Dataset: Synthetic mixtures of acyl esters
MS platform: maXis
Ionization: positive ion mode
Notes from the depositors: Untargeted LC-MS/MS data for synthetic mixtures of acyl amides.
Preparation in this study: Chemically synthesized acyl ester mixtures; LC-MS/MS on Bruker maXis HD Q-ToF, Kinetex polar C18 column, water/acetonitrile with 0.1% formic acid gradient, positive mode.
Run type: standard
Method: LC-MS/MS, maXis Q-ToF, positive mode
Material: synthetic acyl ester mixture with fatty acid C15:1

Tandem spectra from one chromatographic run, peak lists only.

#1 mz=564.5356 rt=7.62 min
peak_mz | 324.328 | 325.330 | 342.337 | 343.341 | 564.534
INTENSITY | 647 | 185 | 999 | 300 | 61

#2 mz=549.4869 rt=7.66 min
peak_mz | 224.200 | 285.179 | 308.294 | 309.298 | 310.310 | 311.315 | 546.403 | 547.343 | 547.390
INTENSITY | 55 | 138 | 999 | 164 | 404 | 57 | 150 | 123 | 220

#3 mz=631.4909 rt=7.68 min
peak_mz | 377.266 | 378.270 | 391.284 | 392.285 | 419.314 | 433.328 | 447.343 | 461.361 | 475.375 | 631.492
INTENSITY | 67 | 19 | 100 | 17 | 17 | 35 | 24 | 42 | 50 | 999

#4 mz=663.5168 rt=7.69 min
peak_mz | 407.277 | 421.294 | 423.306 | 451.335 | 461.360 | 465.355 | 479.374 | 660.526 | 661.498 | 663.518
INTENSITY | 10 | 9 | 25 | 24 | 8 | 9 | 13 | 40 | 19 | 999

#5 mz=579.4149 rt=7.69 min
peak_mz | 161.134 | 165.126 | 203.178 | 221.191 | 521.456 | 522.456 | 543.438 | 576.417 | 577.416 | 577.482
INTENSITY | 163 | 142 | 439 | 293 | 999 | 270 | 209 | 490 | 271 | 630

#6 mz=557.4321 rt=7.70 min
peak_mz | 177.162 | 181.082 | 203.178 | 205.195 | 221.188 | 239.128 | 279.190 | 318.278 | 555.459 | 557.424
INTENSITY | 253 | 405 | 773 | 341 | 999 | 234 | 219 | 426 | 263 | 240

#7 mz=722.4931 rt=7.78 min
peak_mz | 439.203 | 495.267 | 496.272 | 551.329 | 552.334 | 607.391 | 608.395 | 663.455 | 664.462 | 685.439
INTENSITY | 175 | 905 | 246 | 999 | 358 | 944 | 330 | 549 | 238 | 96

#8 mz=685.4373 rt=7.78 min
peak_mz | 685.438 | 685.543
INTENSITY | 999 | 23

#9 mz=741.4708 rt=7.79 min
peak_mz | 439.203 | 495.268 | 496.269 | 497.275 | 551.330 | 552.337 | 607.394 | 608.397 | 663.457 | 664.464
INTENSITY | 172 | 999 | 349 | 103 | 987 | 377 | 803 | 331 | 466 | 345

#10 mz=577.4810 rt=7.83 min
peak_mz | 575.414 | 577.479
INTENSITY | 610 | 999

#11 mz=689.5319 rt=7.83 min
peak_mz | 686.440 | 689.532
INTENSITY | 90 | 999

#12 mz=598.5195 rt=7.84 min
peak_mz | 323.273 | 341.286 | 358.311 | 359.313
INTENSITY | 98 | 115 | 999 | 230

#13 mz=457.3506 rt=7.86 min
peak_mz | 457.350
INTENSITY | 999

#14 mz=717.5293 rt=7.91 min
peak_mz | 251.126 | 307.185 | 357.279 | 399.327 | 445.334 | 477.319 | 603.457 | 685.536 | 715.565 | 717.526
INTENSITY | 106 | 125 | 96 | 216 | 80 | 79 | 129 | 118 | 97 | 999

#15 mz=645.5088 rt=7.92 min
peak_mz | 321.239 | 377.274 | 405.295 | 433.328 | 447.343 | 461.361 | 475.377 | 476.376 | 643.528 | 645.507
INTENSITY | 56 | 24 | 69 | 41 | 28 | 44 | 65 | 16 | 17 | 999

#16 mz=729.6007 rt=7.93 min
peak_mz | 195.104 | 295.146 | 319.223 | 475.376 | 685.422 | 727.547 | 727.610 | 729.602
INTENSITY | 25 | 25 | 24 | 107 | 25 | 46 | 47 | 999

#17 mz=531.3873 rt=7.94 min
peak_mz | 147.116 | 165.127 | 263.236 | 529.338 | 531.386
INTENSITY | 23 | 28 | 24 | 34 | 999

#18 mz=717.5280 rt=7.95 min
peak_mz | 251.122 | 307.187 | 363.251 | 477.317 | 478.319 | 481.351 | 491.335 | 714.592 | 715.588 | 717.529
INTENSITY | 108 | 70 | 145 | 155 | 78 | 52 | 95 | 66 | 153 | 999

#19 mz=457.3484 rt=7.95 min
peak_mz | 457.350
INTENSITY | 999

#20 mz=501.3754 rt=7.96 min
peak_mz | 221.114 | 501.376
INTENSITY | 43 | 999

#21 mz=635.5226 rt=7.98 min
peak_mz | 237.103 | 632.495 | 632.544 | 633.450 | 635.523
INTENSITY | 9 | 36 | 21 | 94 | 999

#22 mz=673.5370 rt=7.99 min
peak_mz | 503.411 | 504.412 | 517.416 | 671.525 | 673.540
INTENSITY | 281 | 81 | 65 | 31 | 999

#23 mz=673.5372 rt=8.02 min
peak_mz | 255.121 | 503.407 | 504.415 | 505.409 | 517.422 | 518.428 | 670.579 | 673.538
INTENSITY | 13 | 123 | 65 | 15 | 230 | 87 | 12 | 999

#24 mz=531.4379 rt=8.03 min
peak_mz | 487.423 | 488.437 | 529.414 | 529.476 | 531.435
INTENSITY | 64 | 34 | 43 | 98 | 999

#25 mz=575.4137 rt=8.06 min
peak_mz | 332.292 | 333.295 | 334.304 | 572.503 | 573.446 | 573.502 | 575.412
INTENSITY | 725 | 141 | 39 | 664 | 33 | 390 | 999

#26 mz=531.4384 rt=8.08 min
peak_mz | 296.293 | 531.439
INTENSITY | 110 | 999

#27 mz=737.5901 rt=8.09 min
peak_mz | 734.565 | 735.579 | 737.592
INTENSITY | 72 | 105 | 999

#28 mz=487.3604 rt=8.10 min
peak_mz | 485.355 | 487.359
INTENSITY | 30 | 999

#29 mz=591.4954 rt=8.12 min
peak_mz | 348.323 | 350.341 | 351.346 | 352.356 | 353.351 | 589.336 | 589.428 | 591.496
INTENSITY | 18 | 271 | 75 | 41 | 12 | 11 | 232 | 999

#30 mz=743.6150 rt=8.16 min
peak_mz | 251.123 | 265.141 | 419.309 | 420.316 | 433.319 | 503.412 | 517.425 | 518.425 | 741.434 | 743.617
INTENSITY | 19 | 43 | 35 | 20 | 21 | 27 | 130 | 41 | 24 | 999

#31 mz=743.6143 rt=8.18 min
peak_mz | 251.124 | 265.141 | 433.328 | 503.407 | 505.342 | 517.423 | 518.422 | 631.493 | 741.659 | 743.615
INTENSITY | 19 | 20 | 54 | 34 | 20 | 98 | 40 | 19 | 20 | 999

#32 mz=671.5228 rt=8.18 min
peak_mz | 255.114 | 349.237 | 405.295 | 431.312 | 432.317 | 433.325 | 559.472 | 669.350 | 669.558 | 671.521
INTENSITY | 46 | 58 | 47 | 999 | 259 | 64 | 62 | 69 | 137 | 444

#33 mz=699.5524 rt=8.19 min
peak_mz | 193.083 | 237.106 | 303.228 | 459.344 | 460.343 | 461.355 | 543.437 | 696.568 | 697.411 | 699.554
INTENSITY | 84 | 89 | 257 | 568 | 245 | 65 | 125 | 96 | 127 | 999

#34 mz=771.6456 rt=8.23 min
peak_mz | 419.314 | 533.384 | 534.386 | 545.452 | 546.452 | 573.488 | 659.524 | 769.623 | 771.646
INTENSITY | 23 | 67 | 36 | 38 | 36 | 31 | 24 | 84 | 999

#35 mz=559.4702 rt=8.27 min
peak_mz | 517.426 | 559.470
INTENSITY | 25 | 999

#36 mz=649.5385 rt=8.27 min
peak_mz | 311.320 | 323.258 | 406.302 | 646.510 | 647.558 | 649.537
INTENSITY | 10 | 32 | 14 | 70 | 94 | 999

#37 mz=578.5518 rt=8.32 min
peak_mz | 338.342 | 339.346 | 340.347 | 356.353 | 357.357 | 575.413 | 576.416
INTENSITY | 999 | 255 | 41 | 194 | 47 | 162 | 137

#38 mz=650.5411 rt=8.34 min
peak_mz | 165.089 | 201.090 | 307.153 | 310.312 | 349.199 | 407.300 | 647.433 | 647.515 | 648.519 | 650.543
INTENSITY | 37 | 50 | 42 | 68 | 56 | 75 | 52 | 567 | 154 | 999

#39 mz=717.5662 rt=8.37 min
peak_mz | 209.075 | 475.342 | 477.344 | 685.551 | 714.567 | 714.645 | 715.573 | 717.566
INTENSITY | 20 | 12 | 14 | 28 | 32 | 13 | 33 | 999

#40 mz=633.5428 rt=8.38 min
peak_mz | 237.111 | 321.314 | 323.254 | 575.543 | 631.441 | 631.560 | 633.544
INTENSITY | 44 | 132 | 112 | 69 | 53 | 55 | 999

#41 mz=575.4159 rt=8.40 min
peak_mz | 240.231 | 324.326 | 338.342 | 339.345 | 356.354 | 575.413
INTENSITY | 105 | 134 | 349 | 64 | 41 | 999

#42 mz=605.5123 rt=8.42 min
peak_mz | 364.358 | 365.359 | 603.417 | 603.478 | 605.512
INTENSITY | 26 | 5 | 14 | 8 | 999

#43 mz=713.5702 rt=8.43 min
peak_mz | 237.111 | 303.231 | 473.361 | 474.364 | 475.367 | 543.439 | 544.440 | 545.446 | 711.556 | 713.569
INTENSITY | 18 | 63 | 267 | 66 | 16 | 303 | 102 | 24 | 16 | 999

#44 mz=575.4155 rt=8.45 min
peak_mz | 193.086 | 235.133 | 297.129 | 338.342 | 339.346 | 342.337 | 572.498 | 573.363 | 573.428 | 575.415
INTENSITY | 18 | 27 | 22 | 319 | 38 | 45 | 25 | 25 | 37 | 999

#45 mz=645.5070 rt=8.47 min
peak_mz | 267.118 | 307.188 | 310.312 | 329.158 | 377.264 | 378.281 | 405.297 | 475.372 | 476.383 | 645.507
INTENSITY | 22 | 44 | 32 | 21 | 71 | 18 | 91 | 47 | 22 | 999

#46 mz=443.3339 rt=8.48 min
peak_mz | 164.081 | 181.081 | 237.149 | 443.334
INTENSITY | 25 | 23 | 38 | 999

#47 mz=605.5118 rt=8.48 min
peak_mz | 247.203 | 366.363 | 603.393 | 603.494 | 605.512
INTENSITY | 12 | 15 | 24 | 14 | 999

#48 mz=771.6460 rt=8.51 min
peak_mz | 263.161 | 447.345 | 448.354 | 503.408 | 533.375 | 545.454 | 546.460 | 547.465 | 769.667 | 771.647
INTENSITY | 21 | 86 | 24 | 29 | 31 | 69 | 44 | 18 | 43 | 999

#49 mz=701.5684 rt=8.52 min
peak_mz | 169.121 | 343.167 | 419.301 | 461.357 | 503.397 | 698.414 | 698.585 | 698.649 | 699.578 | 701.571
INTENSITY | 34 | 47 | 47 | 172 | 35 | 38 | 38 | 51 | 101 | 999

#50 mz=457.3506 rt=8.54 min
peak_mz | 165.052 | 177.086 | 193.081 | 209.078 | 457.348
INTENSITY | 49 | 42 | 75 | 69 | 999

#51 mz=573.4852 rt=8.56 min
peak_mz | 336.329 | 573.486
INTENSITY | 18 | 999

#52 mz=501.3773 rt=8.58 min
peak_mz | 211.092 | 501.375
INTENSITY | 45 | 999

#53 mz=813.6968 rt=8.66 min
peak_mz | 249.187 | 305.242 | 489.391 | 531.439 | 532.439 | 587.506 | 588.506 | 601.520 | 811.675 | 813.698
INTENSITY | 12 | 15 | 62 | 203 | 58 | 142 | 52 | 21 | 28 | 999

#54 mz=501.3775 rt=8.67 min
peak_mz | 237.114 | 253.146 | 499.368 | 501.379
INTENSITY | 44 | 47 | 40 | 999

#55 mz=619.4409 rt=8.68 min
peak_mz | 235.127 | 255.116 | 478.009 | 540.005 | 616.556 | 617.426 | 617.558 | 619.441
INTENSITY | 30 | 30 | 29 | 34 | 48 | 98 | 34 | 999

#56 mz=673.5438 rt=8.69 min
peak_mz | 239.091 | 329.158 | 429.395 | 489.396 | 671.552 | 673.539
INTENSITY | 45 | 51 | 44 | 160 | 83 | 999

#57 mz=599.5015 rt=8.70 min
peak_mz | 237.110 | 263.197 | 359.293 | 360.296 | 599.503
INTENSITY | 7 | 18 | 167 | 39 | 999

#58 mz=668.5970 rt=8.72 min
peak_mz | 170.155 | 428.390 | 429.393 | 430.394
INTENSITY | 53 | 999 | 397 | 66

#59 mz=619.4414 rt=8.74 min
peak_mz | 415.969 | 616.551 | 617.335 | 617.433 | 617.498 | 619.439
INTENSITY | 30 | 48 | 39 | 39 | 51 | 999

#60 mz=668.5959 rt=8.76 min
peak_mz | 428.388 | 429.391 | 430.391 | 489.392
INTENSITY | 999 | 306 | 40 | 41

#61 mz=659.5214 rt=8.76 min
peak_mz | 151.113 | 245.230 | 255.119 | 263.237 | 377.268 | 378.275 | 419.315 | 420.317 | 657.569 | 659.521
INTENSITY | 33 | 36 | 22 | 91 | 41 | 24 | 90 | 28 | 87 | 999

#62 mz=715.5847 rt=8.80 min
peak_mz | 253.099 | 351.736 | 433.329 | 434.331 | 473.372 | 475.375 | 476.372 | 479.370 | 713.571 | 715.587
INTENSITY | 12 | 12 | 86 | 21 | 16 | 56 | 30 | 34 | 39 | 999

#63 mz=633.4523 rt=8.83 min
peak_mz | 163.151 | 195.096 | 631.531 | 633.456
INTENSITY | 52 | 50 | 140 | 999

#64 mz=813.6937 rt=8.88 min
peak_mz | 489.390 | 531.441 | 585.490 | 587.502 | 810.585 | 810.680 | 811.079 | 811.566 | 811.677 | 813.692
INTENSITY | 163 | 70 | 66 | 88 | 139 | 50 | 127 | 88 | 999 | 734

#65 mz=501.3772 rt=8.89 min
peak_mz | 195.102 | 499.369 | 501.376
INTENSITY | 41 | 38 | 999

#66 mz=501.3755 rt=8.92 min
peak_mz | 195.096 | 255.122 | 327.178 | 353.194 | 501.374
INTENSITY | 31 | 37 | 31 | 32 | 999

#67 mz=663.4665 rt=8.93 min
peak_mz | 147.114 | 237.112 | 245.223 | 263.238 | 295.150 | 324.321 | 660.531 | 661.442 | 661.529 | 663.467
INTENSITY | 42 | 47 | 44 | 48 | 48 | 61 | 249 | 77 | 150 | 999

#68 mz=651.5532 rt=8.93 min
peak_mz | 153.127 | 157.124 | 163.071 | 381.188 | 648.530 | 649.447 | 651.553
INTENSITY | 59 | 42 | 46 | 47 | 42 | 647 | 999

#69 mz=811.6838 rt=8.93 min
peak_mz | 489.390 | 490.394 | 585.486 | 586.494 | 587.493 | 809.541 | 811.679
INTENSITY | 206 | 68 | 64 | 41 | 27 | 24 | 999

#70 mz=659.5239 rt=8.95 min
peak_mz | 193.083 | 223.094 | 267.196 | 489.390 | 490.395 | 656.601 | 659.524
INTENSITY | 22 | 19 | 24 | 40 | 39 | 21 | 999

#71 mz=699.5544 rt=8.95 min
peak_mz | 237.146 | 238.147 | 263.198 | 264.202 | 459.344 | 485.393 | 486.400 | 697.409 | 699.556
INTENSITY | 999 | 102 | 86 | 44 | 103 | 170 | 99 | 45 | 537

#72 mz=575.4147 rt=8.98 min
peak_mz | 255.122 | 310.310 | 324.292 | 573.427 | 573.488 | 575.412
INTENSITY | 32 | 98 | 45 | 43 | 742 | 999

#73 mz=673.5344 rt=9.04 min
peak_mz | 295.148 | 405.299 | 406.302 | 433.331 | 434.332 | 447.338 | 448.353 | 461.358 | 476.381 | 673.537
INTENSITY | 18 | 30 | 20 | 133 | 42 | 18 | 17 | 19 | 28 | 999

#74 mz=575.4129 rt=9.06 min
peak_mz | 181.086 | 197.078 | 282.240 | 324.288 | 573.316 | 573.393 | 573.484 | 575.410
INTENSITY | 25 | 37 | 26 | 52 | 28 | 32 | 238 | 999

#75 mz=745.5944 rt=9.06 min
peak_mz | 181.082 | 475.372 | 742.598 | 743.612 | 745.594
INTENSITY | 31 | 47 | 84 | 576 | 999

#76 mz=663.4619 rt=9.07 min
peak_mz | 447.307 | 660.523 | 661.408 | 661.460 | 661.528 | 663.464
INTENSITY | 44 | 154 | 44 | 56 | 48 | 999

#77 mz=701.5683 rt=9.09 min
peak_mz | 377.267 | 378.273 | 405.294 | 461.361 | 462.361 | 503.406 | 504.412 | 659.513 | 699.550 | 701.567
INTENSITY | 48 | 16 | 15 | 68 | 20 | 36 | 18 | 13 | 18 | 999

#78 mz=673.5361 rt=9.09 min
peak_mz | 197.077 | 237.109 | 239.084 | 329.155 | 433.332 | 434.335 | 517.432 | 518.425 | 671.601 | 673.535
INTENSITY | 20 | 31 | 23 | 31 | 128 | 41 | 47 | 21 | 21 | 999

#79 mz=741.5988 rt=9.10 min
peak_mz | 165.053 | 381.192 | 461.355 | 475.372 | 501.392 | 502.401 | 543.436 | 544.441 | 739.609 | 741.600
INTENSITY | 30 | 27 | 48 | 42 | 215 | 68 | 201 | 79 | 27 | 999

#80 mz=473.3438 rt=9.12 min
peak_mz | 193.081 | 305.161 | 471.254 | 471.294 | 471.330 | 473.344
INTENSITY | 49 | 50 | 44 | 58 | 57 | 999

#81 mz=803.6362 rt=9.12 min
peak_mz | 195.104 | 253.093 | 800.669 | 801.619 | 803.636
INTENSITY | 6 | 6 | 19 | 24 | 999

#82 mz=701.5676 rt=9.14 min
peak_mz | 223.093 | 377.271 | 405.294 | 433.326 | 461.363 | 462.361 | 503.407 | 504.407 | 517.420 | 701.567
INTENSITY | 15 | 17 | 11 | 11 | 49 | 22 | 40 | 13 | 11 | 999

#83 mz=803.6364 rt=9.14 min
peak_mz | 255.119 | 561.421 | 562.420 | 800.689 | 801.618 | 803.635
INTENSITY | 13 | 11 | 13 | 42 | 55 | 999

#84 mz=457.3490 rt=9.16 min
peak_mz | 237.108 | 455.236 | 457.350
INTENSITY | 53 | 78 | 999

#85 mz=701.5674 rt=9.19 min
peak_mz | 433.328 | 434.332 | 447.346 | 461.360 | 462.361 | 503.405 | 517.418 | 518.425 | 519.431 | 701.567
INTENSITY | 18 | 8 | 21 | 51 | 12 | 20 | 24 | 5 | 6 | 999

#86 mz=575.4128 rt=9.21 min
peak_mz | 149.135 | 153.124 | 177.162 | 181.156 | 205.192 | 247.242 | 265.251 | 339.327 | 573.408 | 575.411
INTENSITY | 79 | 80 | 33 | 43 | 35 | 118 | 116 | 45 | 40 | 999

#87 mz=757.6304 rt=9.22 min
peak_mz | 181.082 | 221.077 | 447.339 | 515.405 | 519.402 | 520.406 | 531.436 | 532.436 | 755.689 | 757.630
INTENSITY | 33 | 34 | 36 | 48 | 123 | 35 | 153 | 58 | 40 | 999

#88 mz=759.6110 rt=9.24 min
peak_mz | 519.405 | 531.441 | 757.631 | 759.610
INTENSITY | 15 | 19 | 199 | 999

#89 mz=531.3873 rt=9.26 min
peak_mz | 529.371 | 531.387
INTENSITY | 44 | 999

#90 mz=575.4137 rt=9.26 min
peak_mz | 149.131 | 153.128 | 163.146 | 167.141 | 177.163 | 191.180 | 247.242 | 265.252 | 283.263 | 575.413
INTENSITY | 196 | 124 | 188 | 156 | 147 | 90 | 428 | 319 | 103 | 999

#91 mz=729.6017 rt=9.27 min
peak_mz | 309.133 | 405.295 | 406.302 | 489.393 | 517.421 | 545.452 | 546.458 | 726.680 | 727.586 | 729.603
INTENSITY | 31 | 137 | 51 | 163 | 35 | 117 | 38 | 40 | 370 | 999

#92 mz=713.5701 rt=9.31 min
peak_mz | 251.161 | 252.165 | 263.198 | 473.363 | 485.398 | 486.403 | 713.571
INTENSITY | 999 | 90 | 70 | 115 | 212 | 47 | 410

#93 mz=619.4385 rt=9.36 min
peak_mz | 181.081 | 295.152 | 477.996 | 539.994 | 617.342 | 617.426 | 619.439
INTENSITY | 33 | 26 | 29 | 36 | 34 | 55 | 999

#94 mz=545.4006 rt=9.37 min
peak_mz | 195.097 | 209.079 | 223.096 | 295.149 | 543.440 | 545.402
INTENSITY | 36 | 40 | 46 | 28 | 35 | 999

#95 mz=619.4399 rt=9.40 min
peak_mz | 195.104 | 313.151 | 477.999 | 617.437 | 619.439
INTENSITY | 33 | 36 | 36 | 60 | 999

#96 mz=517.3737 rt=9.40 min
peak_mz | 181.083 | 459.343 | 515.349 | 517.374
INTENSITY | 36 | 35 | 78 | 999

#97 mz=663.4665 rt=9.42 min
peak_mz | 293.139 | 661.453 | 661.537 | 663.466
INTENSITY | 38 | 43 | 59 | 999

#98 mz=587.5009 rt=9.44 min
peak_mz | 181.082 | 585.476 | 585.551 | 587.503
INTENSITY | 33 | 34 | 34 | 999

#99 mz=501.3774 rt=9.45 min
peak_mz | 235.134 | 237.110 | 255.121 | 293.134 | 501.375
INTENSITY | 60 | 43 | 60 | 46 | 999

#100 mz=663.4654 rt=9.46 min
peak_mz | 209.079 | 237.218 | 311.183 | 661.462 | 661.542 | 663.463
INTENSITY | 50 | 51 | 46 | 56 | 77 | 999
